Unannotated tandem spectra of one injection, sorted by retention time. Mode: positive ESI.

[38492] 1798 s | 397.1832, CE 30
m/e:
72.0571 67.1965 73.1922 217.1268 62.4254 209.0801
INTENSITY:
100 97 93 89 86 84

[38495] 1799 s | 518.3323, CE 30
m/e:
102.1279 212.0864 88.1121 134.5735 55.5622 160.4829 58.8398 60.2435
INTENSITY:
100 71 69 69 69 67 64 64

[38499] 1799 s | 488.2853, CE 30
m/e:
88.1119 53.9926 212.1619 74.0963 60.0334 72.0779
INTENSITY:
100 48 45 43 38 37

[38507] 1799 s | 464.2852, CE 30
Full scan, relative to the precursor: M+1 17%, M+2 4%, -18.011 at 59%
m/e:
99.0438 67.9950 338.1922 123.0796 81.0908
INTENSITY:
100 72 70 69 64

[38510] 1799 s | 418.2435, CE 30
m/e:
88.1120 123.0807 114.1518 74.0962 97.0649
INTENSITY:
100 56 47 42 41

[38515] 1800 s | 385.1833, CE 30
m/e:
97.0648 106.3734 110.2320 126.6298 84.7789 93.2817 204.6553
INTENSITY:
100 68 62 61 60 57 56

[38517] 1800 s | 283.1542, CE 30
m/e:
104.9923 131.7805 120.1785 114.6206 188.3426 122.0539 125.4278
INTENSITY:
100 52 50 45 44 43 42

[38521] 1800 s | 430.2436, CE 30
m/e:
88.1121 97.0645 234.0263 301.0454 397.3598
INTENSITY:
100 41 38 35 35

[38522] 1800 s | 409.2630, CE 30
m/e:
60.3052 82.0646 113.9608 98.2226
INTENSITY:
100 90 87 81

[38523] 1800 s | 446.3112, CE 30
m/e:
88.1122 102.1280 59.0605 169.0855 53.0512 104.0564
INTENSITY:
100 42 42 36 29 26

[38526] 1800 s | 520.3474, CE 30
m/e:
88.1119 128.9692 261.0829 59.0605 84.9928
INTENSITY:
100 71 68 63 61

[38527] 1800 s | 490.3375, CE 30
m/e:
88.1116 59.0606 97.0649 211.9778
INTENSITY:
100 51 48 44

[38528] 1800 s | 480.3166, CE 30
m/e:
450.9162 165.0439 158.1012 83.1161 92.0335 88.9061
INTENSITY:
100 90 85 82 80 75

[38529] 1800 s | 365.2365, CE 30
m/e:
59.0602 223.1073 180.8137 65.0276
INTENSITY:
100 54 52 50

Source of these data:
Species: Caenorhabditis elegans
Instrument: Thermo Orbitrap ID-X Tribrid
Material: whole worms (day 1 adults)
Genotype: wild type
Time: day 1 adult
Medium: NGM plates with OP50, 51 mM NaCl
Method: positive mode lipidomics, C18
Sample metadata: chromatography: Reversed phase; Thermo Accucore Vanquish C18+ UHPLC (100 x 2.1mm, 1.5um)
Project: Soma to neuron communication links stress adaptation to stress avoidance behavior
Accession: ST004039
